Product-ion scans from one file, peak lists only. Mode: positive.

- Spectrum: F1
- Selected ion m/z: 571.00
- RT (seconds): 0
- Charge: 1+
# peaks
229.9979=1000
553.0666=254
329.1063=66
212.9646=54
554.0282=32
//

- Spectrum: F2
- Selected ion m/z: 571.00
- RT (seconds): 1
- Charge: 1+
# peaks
229.9982=1000
553.0610=255
329.1023=65
212.9606=53
554.0194=34
//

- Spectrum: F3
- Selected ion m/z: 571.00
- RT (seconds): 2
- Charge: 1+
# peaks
229.9982=1000
553.0610=255
329.1023=65
212.9606=53
554.0194=34
//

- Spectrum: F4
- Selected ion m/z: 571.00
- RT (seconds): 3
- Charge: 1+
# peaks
229.9982=1000
553.0610=255
329.1024=65
212.9605=53
554.0194=34
//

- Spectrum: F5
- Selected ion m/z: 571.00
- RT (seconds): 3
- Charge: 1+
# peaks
229.9994=1000
553.0634=254
329.1018=65
212.9592=54
554.0198=35
//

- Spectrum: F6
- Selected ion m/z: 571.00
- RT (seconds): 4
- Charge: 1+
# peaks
229.9991=1000
553.0632=254
329.1015=65
212.9591=53
554.0197=35
//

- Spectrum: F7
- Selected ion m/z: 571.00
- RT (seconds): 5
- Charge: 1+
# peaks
229.9990=1000
553.0630=254
329.1015=65
212.9591=53
554.0195=35
//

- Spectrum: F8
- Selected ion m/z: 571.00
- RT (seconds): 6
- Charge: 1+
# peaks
229.9920=1000
553.0580=255
329.0945=65
212.9570=55
554.0157=33
//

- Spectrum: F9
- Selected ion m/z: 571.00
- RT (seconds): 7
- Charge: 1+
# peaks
229.9921=1000
553.0581=256
329.0947=65
212.9569=55
554.0159=33
//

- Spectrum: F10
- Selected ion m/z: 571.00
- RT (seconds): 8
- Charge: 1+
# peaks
229.9921=1000
553.0561=257
329.0934=66
212.9551=55
554.0133=33
//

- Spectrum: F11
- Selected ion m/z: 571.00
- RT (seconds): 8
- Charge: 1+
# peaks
229.9921=1000
553.0559=258
329.0934=66
212.9552=55
554.0134=34
//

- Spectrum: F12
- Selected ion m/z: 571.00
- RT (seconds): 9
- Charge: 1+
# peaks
229.9920=1000
553.0556=258
329.0934=66
212.9552=55
554.0133=34
//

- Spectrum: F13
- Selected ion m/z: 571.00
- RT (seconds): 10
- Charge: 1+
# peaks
229.9905=1000
553.0455=259
329.0825=64
212.9455=54
554.0349=35
//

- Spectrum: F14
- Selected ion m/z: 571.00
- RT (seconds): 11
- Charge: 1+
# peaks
229.9908=1000
553.0468=261
329.0809=63
212.9467=55
554.0371=36
//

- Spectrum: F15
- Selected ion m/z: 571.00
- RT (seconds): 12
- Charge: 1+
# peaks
229.9907=1000
553.0468=261
329.0811=63
212.9467=55
554.0366=36
//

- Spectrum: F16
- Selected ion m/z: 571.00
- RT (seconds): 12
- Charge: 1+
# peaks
229.9907=1000
553.0466=261
329.0808=63
212.9466=55
554.0365=36
//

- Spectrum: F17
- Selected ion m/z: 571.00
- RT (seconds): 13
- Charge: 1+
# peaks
229.9908=1000
553.0468=261
329.0809=63
212.9469=55
554.0369=36
//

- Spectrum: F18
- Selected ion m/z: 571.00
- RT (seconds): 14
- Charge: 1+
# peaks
229.9908=1000
553.0469=262
329.0812=63
212.9468=55
554.0376=37
//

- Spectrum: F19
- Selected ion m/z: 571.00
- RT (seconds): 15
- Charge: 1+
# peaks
229.9907=1000
553.0471=263
329.0814=64
212.9469=55
554.0371=37
//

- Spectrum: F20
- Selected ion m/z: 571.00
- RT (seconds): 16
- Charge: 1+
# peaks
229.9906=1000
553.0473=264
329.0813=64
212.9475=55
554.0331=37
//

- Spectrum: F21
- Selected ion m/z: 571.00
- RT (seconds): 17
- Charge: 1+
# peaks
229.9905=1000
553.0473=266
329.0815=64
212.9471=55
554.0337=37
//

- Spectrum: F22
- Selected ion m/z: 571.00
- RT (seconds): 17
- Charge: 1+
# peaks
229.9901=1000
553.0484=270
329.0818=64
212.9477=55
554.0255=39
//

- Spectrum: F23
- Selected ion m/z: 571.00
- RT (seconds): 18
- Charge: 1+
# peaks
229.9901=1000
553.0482=272
329.0839=64
212.9474=55
554.0234=40
//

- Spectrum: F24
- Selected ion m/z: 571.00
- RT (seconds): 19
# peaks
229.9900=1000
553.0482=277
329.0835=63
212.9476=55
554.0361=42
//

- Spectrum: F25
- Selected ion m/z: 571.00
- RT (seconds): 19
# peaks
229.9898=1000
553.0481=277
329.0839=63
212.9481=55
554.0367=43
//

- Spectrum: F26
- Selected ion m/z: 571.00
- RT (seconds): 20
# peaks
229.9873=1000
553.0428=292
329.0812=66
212.9573=55
554.0029=48
//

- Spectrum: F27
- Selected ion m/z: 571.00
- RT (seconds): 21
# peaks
229.9874=1000
553.0426=291
329.0809=66
212.9571=55
554.0022=48
//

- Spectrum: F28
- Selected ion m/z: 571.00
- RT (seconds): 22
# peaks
229.9891=1000
553.0403=287
329.0817=64
212.9604=54
554.0040=47
//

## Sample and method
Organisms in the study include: Serratia, Stenotrophomonas, Pantoea, Xenorhabdus
Mass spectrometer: LTQ Velos
Material: bacterial culture extract
Study: desferrioxamine of bacteria from insects feed in cycads
